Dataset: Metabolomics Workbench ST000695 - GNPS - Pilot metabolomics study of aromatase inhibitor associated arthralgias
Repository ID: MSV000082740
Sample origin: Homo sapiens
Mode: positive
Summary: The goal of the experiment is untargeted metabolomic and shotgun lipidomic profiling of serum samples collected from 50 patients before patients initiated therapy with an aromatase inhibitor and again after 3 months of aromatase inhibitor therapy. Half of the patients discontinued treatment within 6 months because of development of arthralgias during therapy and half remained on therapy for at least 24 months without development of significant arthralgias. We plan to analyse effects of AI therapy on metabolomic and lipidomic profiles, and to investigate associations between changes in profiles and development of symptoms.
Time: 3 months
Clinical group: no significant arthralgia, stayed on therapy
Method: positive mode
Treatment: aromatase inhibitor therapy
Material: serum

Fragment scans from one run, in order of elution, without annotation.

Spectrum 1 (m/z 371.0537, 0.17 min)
-----
m/z = 59.059, y = 911
m/z = 116.963, y = 614
m/z = 195.025, y = 1000
m/z = 232.974, y = 151
m/z = 268.244, y = 809
m/z = 292.984, y = 592
m/z = 310.982, y = 87
-----

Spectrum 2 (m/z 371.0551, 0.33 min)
-----
m/z = 103.032, y = 52
m/z = 116.961, y = 220
m/z = 268.248, y = 1000
m/z = 328.983, y = 185
m/z = 354.351, y = 479
-----

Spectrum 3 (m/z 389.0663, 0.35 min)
-----
m/z = 71.039, y = 62
m/z = 88.064, y = 105
m/z = 116.969, y = 41
m/z = 177.043, y = 1000
m/z = 194.066, y = 47
m/z = 195.035, y = 94
m/z = 230.046, y = 114
m/z = 283.049, y = 403
m/z = 302.113, y = 44
m/z = 336.054, y = 97
-----

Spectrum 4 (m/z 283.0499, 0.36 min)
-----
m/z = 71.039, y = 466
m/z = 88.067, y = 355
m/z = 96.953, y = 288
m/z = 114.960, y = 878
m/z = 177.041, y = 1000
m/z = 177.060, y = 146
m/z = 181.085, y = 516
m/z = 223.086, y = 218
m/z = 227.085, y = 248
-----

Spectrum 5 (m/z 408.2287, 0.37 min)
-----
m/z = 89.064, y = 81
m/z = 112.895, y = 243
m/z = 114.885, y = 69
m/z = 114.895, y = 268
m/z = 149.027, y = 78
m/z = 172.850, y = 238
m/z = 174.850, y = 56
m/z = 192.070, y = 89
m/z = 192.082, y = 262
m/z = 194.098, y = 59
m/z = 207.093, y = 123
m/z = 208.077, y = 62
m/z = 244.773, y = 100
m/z = 244.804, y = 50
m/z = 246.785, y = 230
m/z = 248.786, y = 135
m/z = 291.128, y = 109
m/z = 291.150, y = 868
m/z = 291.170, y = 177
m/z = 301.780, y = 180
m/z = 362.232, y = 359
m/z = 391.283, y = 126
m/z = 408.225, y = 1000
-----

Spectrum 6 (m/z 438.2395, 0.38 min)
-----
m/z = 112.893, y = 476
m/z = 114.891, y = 327
m/z = 136.945, y = 82
m/z = 176.062, y = 31
m/z = 188.823, y = 32
m/z = 191.068, y = 32
m/z = 192.035, y = 161
m/z = 192.078, y = 64
m/z = 208.104, y = 134
m/z = 235.102, y = 36
m/z = 236.099, y = 71
m/z = 293.151, y = 80
m/z = 306.745, y = 244
m/z = 308.186, y = 326
m/z = 322.704, y = 167
m/z = 354.189, y = 44
m/z = 364.225, y = 44
m/z = 378.039, y = 135
m/z = 410.228, y = 47
m/z = 438.233, y = 1000
-----

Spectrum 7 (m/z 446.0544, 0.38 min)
-----
m/z = 112.895, y = 1000
m/z = 114.893, y = 126
m/z = 114.903, y = 42
m/z = 136.939, y = 183
m/z = 162.975, y = 150
m/z = 200.067, y = 332
m/z = 208.012, y = 169
m/z = 244.790, y = 520
m/z = 262.762, y = 253
m/z = 270.826, y = 193
m/z = 287.775, y = 133
m/z = 326.969, y = 71
m/z = 347.964, y = 438
-----

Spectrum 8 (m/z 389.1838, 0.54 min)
-----
m/z = 105.070, y = 258
m/z = 106.072, y = 129
m/z = 107.077, y = 68
m/z = 116.969, y = 87
m/z = 121.067, y = 32
m/z = 122.068, y = 32
m/z = 129.053, y = 32
m/z = 152.992, y = 19
m/z = 195.036, y = 349
m/z = 269.125, y = 70
m/z = 291.076, y = 68
m/z = 329.064, y = 23
m/z = 329.159, y = 57
m/z = 353.248, y = 49
m/z = 371.048, y = 43
m/z = 389.189, y = 1000
-----

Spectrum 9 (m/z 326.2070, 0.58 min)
-----
m/z = 59.051, y = 39
m/z = 117.059, y = 38
m/z = 117.092, y = 19
m/z = 133.064, y = 30
m/z = 163.105, y = 34
m/z = 183.100, y = 21
m/z = 207.097, y = 13
m/z = 208.164, y = 23
m/z = 231.097, y = 16
m/z = 233.183, y = 16
m/z = 245.187, y = 33
m/z = 248.078, y = 25
m/z = 251.212, y = 17
m/z = 262.097, y = 26
m/z = 263.165, y = 9
m/z = 266.140, y = 49
m/z = 284.150, y = 27
m/z = 291.194, y = 54
m/z = 309.143, y = 28
m/z = 309.204, y = 9
m/z = 309.224, y = 207
m/z = 326.208, y = 1000
-----

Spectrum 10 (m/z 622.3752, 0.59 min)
-----
m/z = 119.085, y = 84
m/z = 207.180, y = 46
m/z = 208.162, y = 92
m/z = 219.175, y = 1000
m/z = 236.210, y = 49
m/z = 267.123, y = 87
m/z = 387.180, y = 751
m/z = 404.202, y = 317
m/z = 404.218, y = 229
m/z = 415.212, y = 378
m/z = 427.138, y = 99
m/z = 428.118, y = 66
m/z = 428.145, y = 66
m/z = 432.241, y = 372
m/z = 453.177, y = 51
m/z = 454.168, y = 102
-----

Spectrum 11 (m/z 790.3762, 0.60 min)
-----
m/z = 105.068, y = 53
m/z = 121.066, y = 40
m/z = 267.121, y = 109
m/z = 387.179, y = 1000
m/z = 404.206, y = 544
m/z = 415.212, y = 81
m/z = 432.235, y = 56
m/z = 453.162, y = 64
m/z = 454.171, y = 52
m/z = 790.375, y = 153
-----

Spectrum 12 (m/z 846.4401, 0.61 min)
-----
m/z = 119.085, y = 124
m/z = 135.080, y = 42
m/z = 281.138, y = 93
m/z = 415.210, y = 1000
m/z = 432.237, y = 388
m/z = 846.441, y = 142
-----
